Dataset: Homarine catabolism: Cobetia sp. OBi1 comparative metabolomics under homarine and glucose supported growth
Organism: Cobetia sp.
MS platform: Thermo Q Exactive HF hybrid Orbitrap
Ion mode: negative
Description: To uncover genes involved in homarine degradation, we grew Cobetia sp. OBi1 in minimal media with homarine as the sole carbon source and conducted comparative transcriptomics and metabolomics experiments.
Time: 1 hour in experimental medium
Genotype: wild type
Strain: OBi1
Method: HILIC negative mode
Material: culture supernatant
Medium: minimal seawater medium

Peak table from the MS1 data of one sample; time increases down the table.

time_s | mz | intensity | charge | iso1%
1196 | 161.083 | 9.9e4 | - | -
1196 | 176.046 | 9.6e4 | - | -
1196 | 225.089 | 9.4e4 | - | -
1197 | 173.046 | 2.1e5 | - | -
1197 | 172.062 | 1.8e5 | - | -
1197 | 158.016 | 1.3e5 | - | -
1197 | 210.079 | 1.0e5 | - | -
1197 | 174.067 | 9.7e4 | - | -
1197 | 203.057 | 8.7e4 | - | -
1197 | 204.089 | 8.1e4 | - | -
1197 | 85.040 | 7.7e4 | - | -
1197 | 158.072 | 7.2e4 | - | -
1197 | 196.063 | 7.2e4 | - | -
1197 | 176.057 | 6.2e4 | - | -
1197 | 102.019 | 5.7e4 | - | -
1198 | 61.017 | 8.6e4 | - | -
1198 | 177.041 | 8.5e4 | - | -
1199 | 99.008 | 6.3e4 | - | -
1199 | 394.850 | 5.5e4 | - | -
1200 | 94.004 | 1.3e5 | - | -
1200 | 147.030 | 9.6e4 | - | -
1200 | 346.878 | 7.9e4 | - | -
1200 | 151.062 | 7.1e4 | - | -
1200 | 135.019 | 6.7e4 | - | -
1200 | 169.051 | 5.7e4 | - | -
1200 | 218.068 | 5.1e4 | - | -
1201 | 176.083 | 7.5e4 | - | -
1201 | 182.057 | 5.7e4 | - | -
1201 | 141.066 | 5.4e4 | - | -
1202 | 115.014 | 1.0e5 | - | -
1202 | 146.055 | 9.6e4 | - | -
1203 | 325.185 | 8.1e4 | - | -
1203 | 146.024 | 6.1e4 | - | -
1204 | 157.086 | 5.1e4 | - | -
1205 | 186.003 | 6.3e4 | - | -
1206 | 172.976 | 7.8e4 | - | -
1208 | 151.051 | 7.3e4 | - | -
1208 | 174.078 | 7.0e4 | - | -
1208 | 135.035 | 6.2e4 | - | -
1208 | 116.959 | 5.4e4 | - | -
1209 | 61.009 | 6.9e4 | - | -
1210 | 183.067 | 1.0e5 | - | -
1210 | 200.058 | 7.2e4 | - | -
1210 | 162.078 | 5.9e4 | - | -
1211 | 256.891 | 8.7e4 | - | -
1211 | 115.029 | 6.1e4 | - | -
1211 | 141.066 | 5.3e4 | - | -
1212 | 328.880 | 1.2e5 | - | -
1212 | 227.124 | 9.5e4 | - | -
1212 | 93.020 | 7.8e4 | - | -
1212 | 198.023 | 7.6e4 | - | -
1212 | 283.630 | 7.4e4 | - | -
1212 | 118.941 | 7.2e4 | - | -
1212 | 160.062 | 6.5e4 | - | -
1212 | 132.020 | 6.5e4 | - | -
1212 | 249.970 | 5.2e4 | - | -
1213 | 212.132 | 8.3e4 | - | -
1214 | 210.060 | 3.4e5 | - | -
1214 | 157.011 | 2.4e5 | - | -
1214 | 159.011 | 1.1e5 | - | -
1214 | 61.027 | 9.0e4 | - | -
1214 | 230.105 | 5.6e4 | - | -
1215 | 213.074 | 4.4e5 | - | -
1215 | 61.009 | 7.4e4 | - | -
1215 | 103.039 | 7.2e4 | - | -
1215 | 177.041 | 5.2e4 | - | -
1216 | 196.935 | 7.2e4 | - | -
1217 | 141.000 | 2.8e5 | - | -
1217 | 154.959 | 7.9e4 | - | -
1219 | 214.934 | 7.3e4 | - | -
1219 | 90.009 | 4.5e5 | - | -
1219 | 187.062 | 3.7e5 | - | -
1219 | 196.063 | 1.3e5 | - | -
1219 | 200.094 | 1.3e5 | - | -
1219 | 164.082 | 1.2e5 | - | -
1219 | 203.093 | 1.1e5 | - | -
1219 | 137.046 | 1.1e5 | - | -
1219 | 174.078 | 1.0e5 | - | -
1219 | 142.040 | 9.9e4 | - | -
1219 | 147.031 | 9.3e4 | - | -
1219 | 154.062 | 8.8e4 | - | -
1219 | 237.125 | 8.6e4 | - | -
1219 | 61.027 | 8.3e4 | - | -
1219 | 156.056 | 8.2e4 | - | -
1219 | 153.030 | 7.5e4 | - | -
1219 | 165.041 | 6.5e4 | - | -
1219 | 284.268 | 6.3e4 | - | -
1220 | 112.998 | 1.6e5 | - | -
1221 | 139.937 | 8.1e4 | - | -
1222 | 206.163 | 6.2e4 | - | -
1223 | 78.972 | 6.9e4 | - | -
1224 | 224.039 | 5.8e4 | - | -
1225 | 61.001 | 3.5e5 | - | -
1225 | 235.122 | 8.2e4 | - | -
1226 | 124.036 | 6.1e4 | - | -
1226 | 194.906 | 6.0e4 | - | -
1226 | 115.050 | 5.3e4 | - | -
1227 | 111.019 | 2.5e5 | - | -
1227 | 76.990 | 1.1e5 | - | -
1227 | 112.985 | 7.8e4 | - | -
1227 | 119.035 | 6.9e4 | - | -
1228 | 157.086 | 8.0e4 | - | -
1228 | 88.039 | 7.2e4 | - | -
1228 | 155.046 | 6.7e4 | - | -
1228 | 123.943 | 6.1e4 | - | -
1228 | 244.905 | 5.5e4 | - | -
1229 | 127.014 | 7.4e4 | - | -
1229 | 123.966 | 5.1e4 | - | -
1230 | 238.095 | 7.7e4 | - | -
1230 | 172.976 | 7.1e4 | - | -
1230 | 111.937 | 5.9e4 | - | -
1231 | 137.046 | 1.3e5 | - | -
1231 | 151.062 | 9.2e4 | - | -
1231 | 113.023 | 8.3e4 | - | -
1231 | 156.056 | 7.8e4 | - | -
1231 | 154.062 | 7.5e4 | - | -
1231 | 294.904 | 7.3e4 | - | -
1231 | 153.030 | 5.8e4 | - | -
1232 | 214.081 | 4.4e5 | 1 | 14
1232 | 68.024 | 7.0e4 | - | -
1233 | 227.120 | 9.4e4 | - | -
1233 | 141.030 | 5.9e4 | - | -
1233 | 117.045 | 5.8e4 | - | -
1233 | 146.055 | 5.4e4 | - | -
1234 | 118.941 | 7.5e4 | - | -
1236 | 200.058 | 7.9e4 | - | -
1239 | 180.078 | 8.9e4 | - | -
1239 | 61.009 | 8.2e4 | - | -
1239 | 79.029 | 8.0e4 | - | -
1239 | 99.008 | 7.3e4 | - | -
1239 | 99.055 | 5.9e4 | - | -
1239 | 93.019 | 5.3e4 | - | -
1240 | 115.003 | 9.0e4 | - | -
1240 | 159.030 | 8.1e4 | - | -
1240 | 199.074 | 5.6e4 | - | -
1241 | 124.051 | 4.7e5 | - | -
1241 | 157.051 | 4.4e5 | - | -
1241 | 108.019 | 4.0e5 | - | -
1241 | 149.046 | 3.6e5 | - | -
1241 | 90.009 | 3.5e5 | - | -
1241 | 93.008 | 3.0e5 | - | -
1241 | 164.046 | 2.9e5 | - | -
1241 | 160.051 | 2.8e5 | - | -
1241 | 216.089 | 2.6e5 | - | -
1241 | 133.040 | 2.5e5 | - | -
1241 | 116.025 | 2.3e5 | - | -
1241 | 152.046 | 2.2e5 | - | -
1241 | 173.046 | 2.2e5 | - | -
1241 | 76.003 | 2.2e5 | - | -
1241 | 146.035 | 1.8e5 | - | -
1241 | 94.004 | 1.7e5 | - | -
1241 | 228.089 | 1.6e5 | - | -
1241 | 203.094 | 1.3e5 | - | -
1241 | 174.078 | 1.1e5 | - | -
1241 | 204.089 | 1.1e5 | - | -
1241 | 73.016 | 1.0e5 | - | -
1241 | 199.062 | 1.0e5 | - | -
1241 | 135.067 | 1.0e5 | - | -
1241 | 142.040 | 9.7e4 | - | -
1241 | 84.027 | 9.1e4 | - | -
1241 | 162.078 | 8.8e4 | - | -
1241 | 127.014 | 8.8e4 | - | -
1241 | 176.057 | 8.8e4 | - | -
1241 | 230.105 | 8.7e4 | - | -
1241 | 94.040 | 8.4e4 | - | -
1241 | 158.072 | 7.4e4 | - | -
1241 | 141.066 | 7.4e4 | - | -
1241 | 149.054 | 7.4e4 | - | -
1241 | 177.041 | 6.7e4 | - | -
1241 | 115.029 | 6.6e4 | - | -
1241 | 215.094 | 6.0e4 | - | -
1241 | 241.085 | 5.8e4 | - | -
1241 | 116.034 | 5.6e4 | - | -
1242 | 225.089 | 1.1e5 | - | -
1242 | 168.961 | 6.7e4 | - | -
1242 | 312.902 | 6.2e4 | - | -
1243 | 139.937 | 5.9e4 | - | -
1244 | 115.039 | 2.6e5 | - | -
1244 | 61.009 | 8.6e4 | - | -
1244 | 293.177 | 7.4e4 | - | -
1245 | 146.024 | 6.6e4 | - | -
1246 | 89.023 | 1.8e5 | - | -
1246 | 200.997 | 1.4e5 | - | -
1246 | 228.051 | 8.5e4 | - | -
1247 | 238.949 | 6.5e4 | - | -
1247 | 215.083 | 5.5e4 | - | -
1247 | 118.941 | 5.2e4 | - | -
1248 | 248.080 | 5.4e4 | - | -
1249 | 104.024 | 1.2e5 | - | -
1249 | 165.041 | 1.1e5 | - | -
1249 | 219.089 | 9.6e4 | - | -
1249 | 162.030 | 9.2e4 | - | -
1249 | 159.030 | 8.2e4 | - | -
1249 | 79.029 | 7.4e4 | - | -
1249 | 143.036 | 7.0e4 | - | -
1249 | 167.057 | 6.9e4 | - | -
1249 | 115.050 | 6.5e4 | - | -
1249 | 284.268 | 5.4e4 | - | -
1250 | 90.009 | 4.4e5 | - | -
1250 | 61.001 | 3.0e5 | - | -
